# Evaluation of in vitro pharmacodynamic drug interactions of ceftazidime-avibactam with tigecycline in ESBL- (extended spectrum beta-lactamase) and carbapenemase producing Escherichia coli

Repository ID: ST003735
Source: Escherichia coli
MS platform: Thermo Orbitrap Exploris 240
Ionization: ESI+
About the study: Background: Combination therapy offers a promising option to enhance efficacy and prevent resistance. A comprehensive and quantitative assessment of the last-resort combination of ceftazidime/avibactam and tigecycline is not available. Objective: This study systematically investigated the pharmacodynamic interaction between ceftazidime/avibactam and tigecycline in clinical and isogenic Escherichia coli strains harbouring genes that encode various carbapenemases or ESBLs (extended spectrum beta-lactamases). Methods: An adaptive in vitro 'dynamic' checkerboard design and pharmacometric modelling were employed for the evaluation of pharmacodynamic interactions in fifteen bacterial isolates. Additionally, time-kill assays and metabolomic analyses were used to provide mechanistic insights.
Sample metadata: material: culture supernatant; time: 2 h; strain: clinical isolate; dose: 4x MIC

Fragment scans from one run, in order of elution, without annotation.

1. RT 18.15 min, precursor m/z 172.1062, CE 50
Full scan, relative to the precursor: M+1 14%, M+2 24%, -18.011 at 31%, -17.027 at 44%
46.059 <25%>  73.064 <31%>  126.101 <100%>  144.052 <24%>

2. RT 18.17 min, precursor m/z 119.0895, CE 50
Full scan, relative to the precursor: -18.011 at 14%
56.058 <24%>  72.081 <36%>  73.084 <100%>  119.090 <32%>

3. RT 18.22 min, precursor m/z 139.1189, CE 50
45.393 <48%>  52.392 <46%>  92.110 <100%>  114.265 <48%>  139.123 <72%>

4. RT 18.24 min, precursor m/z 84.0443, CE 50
42.034 <13%>  56.049 <98%>  84.044 <100%>

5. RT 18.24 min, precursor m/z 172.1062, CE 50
45.654 <23%>  64.400 <21%>  67.621 <21%>  126.101 <100%>  148.223 <24%>

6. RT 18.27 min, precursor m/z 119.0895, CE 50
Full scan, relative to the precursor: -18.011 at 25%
61.249 <21%>  67.798 <19%>  72.081 <28%>  72.881 <19%>  73.084 <100%>

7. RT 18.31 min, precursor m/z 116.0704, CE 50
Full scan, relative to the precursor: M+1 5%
70.065 <100%>  116.071 <21%>

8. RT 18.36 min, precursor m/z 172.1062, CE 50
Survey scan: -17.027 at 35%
47.961 <21%>  95.017 <23%>  126.101 <100%>  126.127 <22%>

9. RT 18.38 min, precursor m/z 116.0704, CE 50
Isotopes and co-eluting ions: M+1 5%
70.065 <100%>  116.071 <24%>

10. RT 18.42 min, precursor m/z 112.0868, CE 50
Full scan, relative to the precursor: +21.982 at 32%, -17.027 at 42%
56.049 <24%>  70.065 <31%>  84.081 <27%>  95.060 <100%>  112.087 <75%>

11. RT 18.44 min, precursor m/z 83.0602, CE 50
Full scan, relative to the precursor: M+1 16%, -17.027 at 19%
42.034 <45%>  47.155 <6%>  62.329 <7%>  63.137 <6%>  80.002 <7%>  83.060 <100%>

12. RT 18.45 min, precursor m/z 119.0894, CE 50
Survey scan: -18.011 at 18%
56.058 <17%>  73.084 <100%>  74.060 <16%>  112.889 <15%>

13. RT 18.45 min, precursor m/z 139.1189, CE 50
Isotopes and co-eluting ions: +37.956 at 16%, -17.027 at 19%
70.066 <52%>  92.110 <100%>  105.042 <29%>

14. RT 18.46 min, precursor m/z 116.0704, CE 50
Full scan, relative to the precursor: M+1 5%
70.065 <100%>  116.071 <23%>

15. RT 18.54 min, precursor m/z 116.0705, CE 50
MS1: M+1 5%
70.065 <100%>  116.070 <22%>

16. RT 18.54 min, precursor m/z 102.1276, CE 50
56.049 <100%>  60.081 <10%>  84.045 <5%>  102.128 <21%>

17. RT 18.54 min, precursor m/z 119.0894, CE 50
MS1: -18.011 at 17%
72.081 <34%>  73.084 <100%>  73.089 <22%>  87.102 <20%>

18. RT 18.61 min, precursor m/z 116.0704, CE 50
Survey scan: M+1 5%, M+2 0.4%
70.065 <100%>  116.071 <23%>

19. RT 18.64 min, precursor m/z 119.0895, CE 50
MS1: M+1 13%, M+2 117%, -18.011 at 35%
64.993 <28%>  72.081 <42%>  73.084 <100%>  74.060 <49%>

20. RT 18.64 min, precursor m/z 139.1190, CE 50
70.065 <73%>  92.110 <100%>

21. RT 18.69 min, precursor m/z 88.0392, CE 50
42.034 <100%>  43.054 <34%>  70.065 <38%>  84.975 <27%>  88.040 <71%>

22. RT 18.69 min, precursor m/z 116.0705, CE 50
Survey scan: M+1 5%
70.065 <100%>  116.071 <23%>

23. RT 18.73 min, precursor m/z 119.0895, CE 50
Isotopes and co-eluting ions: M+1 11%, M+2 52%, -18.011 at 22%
44.178 <20%>  51.321 <20%>  61.119 <19%>  72.081 <25%>  72.914 <20%>  73.084 <100%>

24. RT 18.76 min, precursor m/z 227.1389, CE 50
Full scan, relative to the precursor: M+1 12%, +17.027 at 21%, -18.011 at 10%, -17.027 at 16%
58.065 <73%>  60.967 <31%>  68.050 <75%>  70.065 <100%>  72.081 <84%>  82.065 <54%>  86.096 <72%>  113.071 <34%>  114.055 <55%>  124.112 <43%>  125.070 <50%>  153.139 <82%>  181.134 <90%>  210.131 <36%>  227.141 <52%>

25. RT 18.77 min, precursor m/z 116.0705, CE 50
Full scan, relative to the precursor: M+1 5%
70.065 <100%>  116.071 <23%>

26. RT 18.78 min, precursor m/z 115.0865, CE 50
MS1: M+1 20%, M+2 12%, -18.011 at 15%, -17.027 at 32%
70.065 <100%>  95.066 <2%>  97.076 <3%>  115.087 <11%>

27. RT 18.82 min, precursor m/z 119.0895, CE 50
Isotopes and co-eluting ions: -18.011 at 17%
56.050 <26%>  56.058 <27%>  72.081 <33%>  73.084 <100%>

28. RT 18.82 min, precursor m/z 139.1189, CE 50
70.065 <83%>  92.111 <100%>  139.122 <68%>

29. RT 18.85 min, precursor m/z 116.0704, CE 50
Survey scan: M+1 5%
70.065 <100%>  116.071 <22%>

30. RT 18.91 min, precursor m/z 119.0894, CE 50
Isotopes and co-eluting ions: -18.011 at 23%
43.764 <26%>  54.675 <32%>  57.002 <27%>  72.081 <31%>  73.084 <100%>  82.126 <27%>

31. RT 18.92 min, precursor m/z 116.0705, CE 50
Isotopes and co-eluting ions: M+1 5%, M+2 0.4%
70.065 <100%>  116.071 <24%>

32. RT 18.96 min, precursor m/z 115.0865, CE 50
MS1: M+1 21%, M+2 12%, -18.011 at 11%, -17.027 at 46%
44.708 <3%>  61.803 <3%>  70.065 <100%>  115.087 <13%>

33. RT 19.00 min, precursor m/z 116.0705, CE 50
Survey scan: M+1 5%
70.065 <100%>  116.071 <24%>

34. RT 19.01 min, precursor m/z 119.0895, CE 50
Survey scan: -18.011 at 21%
42.808 <24%>  56.058 <25%>  72.081 <38%>  73.084 <100%>

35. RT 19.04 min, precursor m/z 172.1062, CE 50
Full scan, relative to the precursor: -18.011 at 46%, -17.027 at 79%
43.623 <25%>  48.559 <25%>  54.062 <25%>  119.658 <24%>  124.642 <25%>  126.101 <100%>  152.349 <26%>  153.229 <25%>

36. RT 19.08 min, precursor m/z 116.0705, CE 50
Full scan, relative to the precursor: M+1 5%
70.065 <100%>  116.071 <23%>

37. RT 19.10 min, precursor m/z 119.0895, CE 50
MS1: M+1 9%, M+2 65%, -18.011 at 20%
40.740 <19%>  45.358 <20%>  73.084 <100%>  79.974 <20%>

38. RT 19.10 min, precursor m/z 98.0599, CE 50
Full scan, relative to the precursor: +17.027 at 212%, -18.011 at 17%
70.065 <100%>  98.060 <20%>

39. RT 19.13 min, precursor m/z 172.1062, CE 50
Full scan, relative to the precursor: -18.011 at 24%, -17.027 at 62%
40.078 <23%>  52.077 <24%>  53.058 <24%>  55.772 <26%>  60.541 <27%>  126.101 <100%>

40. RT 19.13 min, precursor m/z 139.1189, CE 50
65.188 <32%>  70.065 <51%>  92.110 <100%>  96.724 <32%>

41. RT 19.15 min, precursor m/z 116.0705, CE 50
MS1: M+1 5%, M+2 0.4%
70.065 <100%>  116.071 <23%>

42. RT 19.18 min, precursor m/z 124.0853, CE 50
59.060 <73%>  77.070 <49%>  124.087 <100%>

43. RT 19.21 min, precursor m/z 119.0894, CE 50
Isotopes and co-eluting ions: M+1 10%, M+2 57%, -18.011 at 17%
40.542 <19%>  56.049 <23%>  63.018 <22%>  73.084 <100%>  83.289 <22%>

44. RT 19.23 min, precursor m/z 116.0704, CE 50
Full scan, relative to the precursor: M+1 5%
70.065 <100%>  116.070 <23%>

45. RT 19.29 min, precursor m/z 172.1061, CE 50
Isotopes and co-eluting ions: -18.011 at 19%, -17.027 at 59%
75.018 <19%>  79.029 <24%>  92.922 <22%>  126.101 <100%>

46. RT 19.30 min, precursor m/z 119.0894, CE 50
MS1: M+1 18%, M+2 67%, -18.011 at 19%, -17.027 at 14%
42.091 <25%>  43.114 <22%>  67.107 <21%>  68.470 <22%>  68.762 <23%>  73.084 <100%>  95.353 <26%>  112.859 <26%>

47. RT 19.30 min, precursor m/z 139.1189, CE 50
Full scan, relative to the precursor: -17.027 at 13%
70.065 <96%>  92.110 <100%>

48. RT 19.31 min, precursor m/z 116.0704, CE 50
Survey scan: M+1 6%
70.065 <100%>  116.070 <23%>

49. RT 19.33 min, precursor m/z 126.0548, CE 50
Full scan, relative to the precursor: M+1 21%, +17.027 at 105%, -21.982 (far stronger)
70.065 <39%>  94.919 <18%>  95.097 <18%>  98.060 <37%>  109.074 <23%>  110.999 <19%>  126.055 <100%>

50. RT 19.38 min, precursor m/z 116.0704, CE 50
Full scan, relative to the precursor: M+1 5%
70.065 <100%>  116.070 <24%>

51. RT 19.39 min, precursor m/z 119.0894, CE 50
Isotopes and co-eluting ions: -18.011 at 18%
55.137 <21%>  56.423 <19%>  73.084 <100%>  74.060 <21%>
